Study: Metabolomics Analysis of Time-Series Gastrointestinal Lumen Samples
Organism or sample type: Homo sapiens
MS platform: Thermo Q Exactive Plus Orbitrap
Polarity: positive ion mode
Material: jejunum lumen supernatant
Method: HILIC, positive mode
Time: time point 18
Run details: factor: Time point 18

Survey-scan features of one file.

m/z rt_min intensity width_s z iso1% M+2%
245.0572 10.02 6.5e5 4 - - -
366.1100 10.02 2.1e5 4 - - -
267.0390 10.02 1.9e5 4 - - -
118.0655 10.03 2.0e6 5 1 10 -
241.0317 10.03 4.7e5 4 - - -
90.0917 10.04 2.4e6 3 - - -
214.1486 10.04 6.4e5 7 - - -
812.3431 10.04 1.8e5 2 2 84 -
214.0306 10.05 6.1e5 2 - - -
214.1447 10.05 5.3e5 8 - - -
75.1000 10.06 1.2e6 2 - - -
388.1824 10.07 1.4e6 2 1 16 -
355.1723 10.07 2.9e5 2 - - -
310.1142 10.07 2.1e5 2 - - -
102.1280 10.07 2.0e6 8 - - -
142.9390 10.07 2.9e5 3 - - -
111.0920 10.08 2.0e6 33 - - -
776.8241 10.08 2.2e5 2 - - -
550.2357 10.08 1.8e5 3 - - -
88.1123 10.09 6.9e5 18 - - -
110.0089 10.09 3.6e5 1 - - -
142.0042 10.09 2.0e5 29 - - -
522.2043 10.09 1.9e5 1 - - -
135.1019 10.09 5.9e5 145 - - -
214.0344 10.11 6.8e5 9 - - -
114.0039 10.11 3.0e5 4 - - -
192.0625 10.11 2.1e5 4 - - -
214.1127 10.11 1.8e5 11 - - -
152.0365 10.12 2.2e6 4 1 8 7
90.0917 10.12 2.2e6 3 - - -
169.0463 10.12 1.9e6 4 1 11 14
111.0098 10.12 1.9e6 3 1 7 5
129.0204 10.12 1.6e6 4 1 8 3
265.0165 10.12 1.5e6 4 1 28 28
242.0004 10.12 1.2e6 4 1 25 30
82.5373 10.12 8.4e5 3 - - -
146.0303 10.12 7.4e5 3 1 12 15
214.1505 10.12 5.5e5 5 - - -
223.9895 10.12 4.3e5 4 - - -
155.0305 10.12 3.8e5 4 - - -
86.9929 10.12 2.6e5 4 - - -
355.9811 10.12 2.6e5 4 - - -
94.0453 10.12 2.6e5 4 - - -
123.0406 10.12 2.4e5 4 - - -
132.0146 10.12 2.1e5 3 - - -
82.0140 10.13 6.4e5 4 1 8 19
68.9824 10.13 2.7e5 3 - - -
100.0246 10.13 2.4e5 4 - - -
423.9559 10.13 2.3e5 4 - - -
323.0921 10.13 2.1e5 3 - - -
77.0387 10.14 1.8e6 10 - - -
130.0172 10.16 1.1e6 3 - - -
60.0448 10.16 6.6e5 6 - - -
214.0677 10.16 1.8e5 3 - - -
118.0654 10.17 2.1e6 10 - - -
260.1520 10.18 1.9e5 43 - - -
118.0866 10.19 2.4e6 4 - - -
75.1000 10.19 1.1e6 3 - - -
74.0940 10.20 1.8e5 3 - - -
214.1128 10.21 1.8e5 5 - - -
101.0793 10.22 4.9e5 47 - - -
73.0844 10.22 2.3e5 28 - - -
88.0759 10.24 2.4e6 1 - - -
142.0042 10.24 1.8e5 4 - - -
110.0090 10.26 2.3e6 5 - - -
214.1511 10.26 3.7e5 3 - - -
118.0654 10.28 2.2e6 13 - - -
118.0866 10.30 2.5e6 5 - - -
116.1073 10.30 7.8e5 18 - - -
214.0712 10.30 3.0e5 22 - - -
471.2199 10.31 6.6e5 2 1 19 -
88.1123 10.31 6.2e5 2 - - -
119.0688 10.31 2.2e5 23 - - -
151.0357 10.32 1.2e6 5 - - -
116.1073 10.34 6.8e5 2 - - -
118.0865 10.37 2.5e6 3 - - -
75.1000 10.37 1.2e6 8 - - -
125.9866 10.38 7.0e5 9 - - -
88.1123 10.38 6.0e5 2 - - -
143.1547 10.38 3.1e5 19 - - -
102.1280 10.39 2.1e6 6 - - -
84.9599 10.39 9.3e5 7 - - -
116.1073 10.40 7.7e5 19 - - -
77.0387 10.42 1.9e6 5 - - -
88.0233 10.42 5.9e5 1 - - -
383.4004 10.42 2.5e5 6 - - -
448.3794 10.42 2.0e5 4 - - -
99.5314 10.43 1.2e6 6 - - -
79.0181 10.43 1.2e6 6 - - -
362.8871 10.43 1.0e6 8 - - -
129.9817 10.43 5.5e5 5 - - -
604.7932 10.43 3.6e5 8 - - -
298.0429 10.43 2.6e5 6 - - -
152.9476 10.43 2.1e5 9 - - -
102.9705 10.44 1.3e6 7 - - -
88.9528 10.44 1.2e6 6 - - -
88.0233 10.44 9.9e5 2 - - -
129.9794 10.44 9.8e5 6 - - -
90.5261 10.44 9.6e5 6 - - -
344.8765 10.44 9.1e5 7 - - -
385.9031 10.44 9.1e5 7 - - -
296.9717 10.44 7.4e5 6 - - -
250.9394 10.44 6.5e5 6 - - -
339.0696 10.44 4.3e5 7 - - -
171.0063 10.44 3.1e5 4 - - -
97.9916 10.44 2.7e5 2 - - -
218.9109 10.44 2.6e5 4 - - -
515.8610 10.44 2.3e5 4 - - -
111.0394 10.44 2.3e5 6 - - -
70.0128 10.44 2.3e5 3 - - -
208.0398 10.44 2.2e5 6 - - -
259.9377 10.44 2.2e5 4 - - -
147.9900 10.44 2.1e5 6 - - -
126.9837 10.44 1.7e5 5 - - -
185.0240 10.45 2.0e6 7 1 4 -
474.8346 10.45 7.9e5 10 1 6 -
162.0078 10.45 5.2e5 7 - - -
403.9138 10.45 3.2e5 9 - - -
142.0042 10.45 2.2e5 11 - - -
316.0535 10.45 3.5e5 8 - - -
380.8975 10.45 2.5e5 7 - - -
734.7504 10.45 1.9e5 5 - - -
492.8453 10.46 4.2e5 7 - - -
139.1234 10.47 1.3e6 52 - - -
125.9910 10.47 2.8e5 6 - - -
214.1456 10.48 6.4e5 4 - - -
84.9738 10.48 3.3e5 7 - - -
118.0867 10.49 2.1e6 2 - - -
144.9826 10.49 7.6e5 30 - - -
118.0654 10.50 2.1e6 4 - - -
102.1280 10.51 2.1e6 10 - - -
88.0233 10.51 5.0e5 2 - - -
214.1023 10.53 1.3e6 115 - - -
60.0448 10.54 7.7e5 36 - - -
102.9705 10.54 6.2e5 6 - - -
118.0654 10.55 1.9e6 4 - - -
88.0234 10.55 4.0e5 3 - - -
88.1123 10.55 7.6e5 15 - - -
214.1508 10.55 4.3e5 3 - - -
74.0941 10.55 1.9e5 4 - - -
111.0920 10.56 1.7e6 9 - - -
214.0712 10.56 3.0e5 12 - - -
142.0043 10.56 1.9e5 5 - - -
100.1123 10.57 4.9e5 52 - - -
118.0654 10.59 1.9e6 12 - - -
88.0234 10.61 2.4e5 3 - - -
74.0941 10.63 2.0e5 2 - - -
282.9060 10.66 2.8e5 27 - - -
111.0920 10.67 1.5e6 6 - - -
142.0042 10.67 2.0e5 10 - - -
122.0967 10.68 7.3e5 2 - - -
77.0387 10.70 1.9e6 12 1 9 -
214.0368 10.70 3.8e5 8 - - -
214.1446 10.71 5.4e5 8 - - -
118.0866 10.72 2.5e6 4 - - -
214.0304 10.72 6.2e5 9 - - -
300.9165 10.72 1.8e5 20 - - -
141.9590 10.73 1.1e6 20 - - -
214.1473 10.73 7.6e5 27 1 12 -
116.1073 10.73 7.2e5 56 - - -
214.0366 10.73 4.0e5 4 - - -
74.0940 10.73 1.9e5 2 - - -
122.0968 10.75 7.3e5 14 - - -
214.1508 10.75 4.9e5 4 - - -
142.9968 10.75 1.8e5 14 - - -
214.1093 10.77 3.0e5 22 - - -
214.0339 10.78 7.5e5 48 - - -
74.0987 10.78 2.2e5 3 - - -
79.0214 10.79 3.8e5 187 - - -
60.0448 10.80 8.1e5 14 1 3 -
271.9173 10.80 2.3e5 31 - - -
77.0387 10.81 1.8e6 1 1 9 -
105.0451 10.81 2.6e5 45 - - -
163.1333 10.82 1.0e6 244 1 9 -
111.0920 10.83 1.5e6 8 - - -
102.1280 10.83 2.0e6 14 - - -
88.1123 10.83 6.5e5 6 - - -
214.0677 10.84 2.2e5 26 - - -
118.0654 10.85 1.8e6 6 - - -
95.0494 10.89 7.7e5 56 - - -
88.1123 10.89 6.5e5 4 - - -
111.0920 10.89 1.4e6 7 - - -
115.1233 10.89 6.0e5 13 1 6 -
142.0042 10.90 2.0e5 10 - - -
118.0654 10.93 2.0e6 15 - - -
102.1281 10.93 1.7e6 3 - - -
61.0400 10.93 4.1e5 31 - - -
74.1081 10.93 1.8e5 28 - - -
77.0387 10.96 2.0e6 6 1 8 -
88.1123 10.96 5.9e5 3 - - -
214.1503 10.96 5.9e5 3 - - -
122.0967 10.98 6.6e5 6 - - -
163.1333 10.99 9.7e5 29 - - -
88.1123 10.99 6.8e5 2 1 6 -
114.0917 10.99 5.5e5 24 - - -
111.0920 10.99 1.4e6 1 - - -
77.0386 11.00 2.0e6 1 - - -
111.0920 11.01 1.3e6 2 - - -
214.0657 11.03 1.9e5 6 - - -
142.0041 11.04 2.2e5 7 - - -
